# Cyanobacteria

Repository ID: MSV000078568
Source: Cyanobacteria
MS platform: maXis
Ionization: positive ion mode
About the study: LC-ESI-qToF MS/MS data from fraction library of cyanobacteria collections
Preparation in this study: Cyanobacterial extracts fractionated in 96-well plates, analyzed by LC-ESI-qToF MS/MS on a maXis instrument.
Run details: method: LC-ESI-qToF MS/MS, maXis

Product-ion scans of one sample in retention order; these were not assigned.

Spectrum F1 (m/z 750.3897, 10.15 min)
123.1394 106
123.9981 97
159.0430 109
160.1697 116
227.2455 99
244.0596 102
245.2522 104
283.1693 102
403.4465 109
440.3503 106
497.3863 139
507.4162 102
548.4623 109
584.0832 130
653.6332 155
685.7522 130
709.7186 999
710.7233 627
711.7190 516
712.7204 338
713.7289 190
747.7780 102

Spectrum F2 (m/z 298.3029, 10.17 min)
161.0986 435
184.9769 999
200.1416 346
277.0195 376
286.2906 524

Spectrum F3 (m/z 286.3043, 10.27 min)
185.0868 929
202.1183 719
214.9852 648
238.2117 911
238.9959 666
244.0030 438
250.9824 631
268.2600 999

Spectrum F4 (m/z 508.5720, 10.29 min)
135.0435 579
183.0933 565
227.0608 999
293.2347 710
307.0384 550
443.0906 536
467.2621 680
476.0257 579
490.0397 521
492.8024 594
506.7895 463

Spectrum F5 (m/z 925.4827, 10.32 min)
265.2664 623
467.4856 218
532.4916 267
582.5901 172
589.6226 197
592.5483 429
593.5488 327
594.5651 211
611.5909 236
660.6096 331
669.5856 415
670.5768 260
671.5897 640
672.5847 352
678.6052 190
683.6744 201
803.2342 232
845.9910 204
921.0000 190
922.0022 999
922.4592 289
923.0140 306

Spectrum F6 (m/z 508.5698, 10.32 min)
227.0596 488
305.7194 523
387.3961 465
395.4229 407
449.2784 523
492.7773 999
505.5768 511
506.7917 349

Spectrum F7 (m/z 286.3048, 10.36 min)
220.1073 779
238.1227 999
259.3234 799

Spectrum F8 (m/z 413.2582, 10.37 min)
159.1943 350
189.1017 239
191.1208 365
232.1668 313
241.0810 417
301.2832 999
302.2855 402
369.3595 261
410.6713 380
411.6794 268
413.2560 268

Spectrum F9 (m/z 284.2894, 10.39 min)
111.0982 999
149.0866 666
169.1878 666
243.2578 666

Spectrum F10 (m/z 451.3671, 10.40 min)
181.0652 847
227.0657 977
274.2833 999
316.9633 934
413.4786 782
414.4608 847
422.4611 825
449.5022 803

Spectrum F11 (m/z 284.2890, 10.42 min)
139.1436 955
149.1523 999
201.1459 777

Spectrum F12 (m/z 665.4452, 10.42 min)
129.1181 198
265.2621 194
279.2575 320
284.2973 190
332.8010 219
363.0979 379
364.8927 215
391.3965 392
392.4057 207
409.4114 371
427.4391 228
433.5053 236
489.0885 194
535.6163 653
536.6173 219
589.6882 270
644.9109 198
647.7599 999
648.7669 329
649.7738 278
663.7302 244
663.7845 354

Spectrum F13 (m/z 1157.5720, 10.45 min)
143.1598 295
183.2094 267
217.2302 414
227.0670 324
284.3177 369
296.3285 312
313.3235 273
376.3020 301
389.3819 267
477.4696 295
494.8018 999
496.8197 335
510.6124 261
523.5547 307
582.5853 273
611.5790 273
615.6255 261
741.7622 301
753.7521 999
1146.1229 432
1153.1501 261
1154.1689 324

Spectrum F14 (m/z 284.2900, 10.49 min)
47.9500 725
111.9033 951
127.1485 903
128.1089 822
179.0350 854
181.8348 725
215.9964 709
245.9943 999
256.1750 822
269.3044 967
274.2141 822
281.0005 903

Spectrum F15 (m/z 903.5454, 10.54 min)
227.0614 956
362.7779 347
392.9491 397
417.3905 361
421.0019 418
466.7507 552
473.4801 524
500.4604 333
503.4841 432
563.5345 447
567.1603 326
591.5497 538
609.5571 383
629.7487 368
641.4631 319
703.2054 397
827.9468 326
853.9263 340
885.9748 609
886.9827 999
887.9877 673
888.9841 447

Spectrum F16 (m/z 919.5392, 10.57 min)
227.0632 78
476.4912 86
477.4884 72
492.4952 46
503.4887 99
504.4941 108
505.5009 42
531.4973 215
532.4998 96
536.5168 43
559.5061 95
560.5046 84
563.5309 47
591.5457 999
592.5495 401
593.5518 139
609.5549 41
659.6015 264
660.6129 58
661.6165 59
677.6208 201
678.6317 161

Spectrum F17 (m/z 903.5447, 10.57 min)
227.0637 787
363.1089 419
476.4703 240
476.5341 290
499.1558 268
531.4891 480
559.5086 312
563.5468 268
623.5931 240
625.5634 251
653.5848 285
707.5773 279
771.2292 357
787.2845 240
825.9330 452
826.9351 363
885.0317 240
885.9788 999
886.9725 837
887.1592 262
887.9852 368
901.9795 262

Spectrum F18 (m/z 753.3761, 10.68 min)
121.0894 407
159.0383 361
159.0634 444
193.1819 398
265.2645 379
307.3013 416
322.3266 370
375.3593 379
417.4282 453
466.7368 379
488.4186 426
494.7962 398
496.5920 527
497.3972 814
500.3904 379
510.5884 379
545.4094 361
709.7176 980
711.7185 999
712.7330 657
749.8500 361
751.5410 379

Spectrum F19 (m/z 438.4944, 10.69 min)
177.0930 952
258.1767 999
329.4101 904
363.1149 880
390.9699 999

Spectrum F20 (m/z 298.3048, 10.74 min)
151.1601 179
160.0446 184
184.9781 999
185.9782 298
186.9769 194
214.1136 199
219.2772 224
257.2503 204
257.2887 234
275.1812 179
278.1482 179
280.8841 209
296.3320 209
296.3622 164

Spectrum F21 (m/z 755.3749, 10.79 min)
237.2217 118
295.2924 125
296.2974 47
417.4241 50
497.3881 499
498.3928 127
499.3907 553
500.3908 87
753.7543 999
753.8744 42

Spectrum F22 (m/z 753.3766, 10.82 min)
159.0421 83
227.0623 95
237.2240 318
277.3120 118
295.2956 369
402.3935 79
417.4278 138
418.4304 85
479.3699 83
497.3907 999
498.3987 311
499.3903 952
499.4652 94
500.3969 208
709.7263 246
710.7292 278
710.8068 76
711.7262 234
712.7176 161
750.7463 83
751.7498 120
751.8758 99

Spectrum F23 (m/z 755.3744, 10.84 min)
295.2919 41
296.3009 47
497.3914 239
498.3954 41
499.3905 167
500.3903 54
753.7554 999

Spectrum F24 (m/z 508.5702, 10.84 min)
131.0733 730
177.1807 730
227.0640 960
300.2446 807
306.8834 672
328.0137 979
361.4481 691
408.9896 883
457.0724 749
461.4027 691
464.7556 845
471.3517 538
472.0213 883
491.7870 845
492.7794 768
505.5772 672
506.5625 691
506.7616 595
506.8135 999

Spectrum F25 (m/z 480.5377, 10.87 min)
97.1106 999
148.0553 594
243.0529 884
319.6983 623
365.8211 536
441.3343 579
441.5028 550
478.5789 521
478.9405 695

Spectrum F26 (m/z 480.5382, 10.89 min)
225.1890 778
264.0093 558
301.3706 617
351.7271 808
354.7390 661
371.3370 558
409.9609 602
411.9424 690
413.3862 661
444.9477 999
450.4574 602

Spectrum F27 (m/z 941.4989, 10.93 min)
227.0617 110
283.1409 103
407.4455 100
410.9692 100
466.7580 218
481.5066 105
537.4992 137
538.5521 126
558.4968 108
609.5069 121
639.5843 116
653.6728 126
683.6696 147
684.6262 105
685.6807 116
699.6080 139
700.6411 179
787.9734 129
860.0055 160
877.3982 116
909.8730 113
939.9688 999

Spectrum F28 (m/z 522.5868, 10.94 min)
158.1538 185
317.0594 185
321.0153 211
332.7251 185
334.2593 222
353.3940 190
385.3696 222
389.0381 254
390.0613 211
394.9327 243
465.4743 190
491.5400 196
497.2725 206
506.8092 190
519.6147 190
520.8276 999

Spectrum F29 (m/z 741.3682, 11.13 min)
173.1909 146
227.0622 182
281.2726 200
283.2888 174
405.0044 161
425.2979 341
427.2963 246
428.3029 159
467.3579 174
469.3663 282
483.3712 264
485.3663 182
487.3814 207
681.6649 182
683.6677 335
684.6507 189
685.6655 189
723.7241 228
724.7242 169
725.7322 138
726.7448 166
739.7308 999

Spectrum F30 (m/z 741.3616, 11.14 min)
242.9894 63
281.2025 110
282.2040 73
283.2139 62
383.3333 65
425.1994 102
427.1974 80
465.2349 65
467.2227 71
483.2497 221
485.2454 161
569.3972 73
667.4982 62
681.4982 232
682.4943 84
683.5001 310
684.5045 105
721.5385 90
724.5554 71
725.5497 69
738.7490 65
739.5524 999
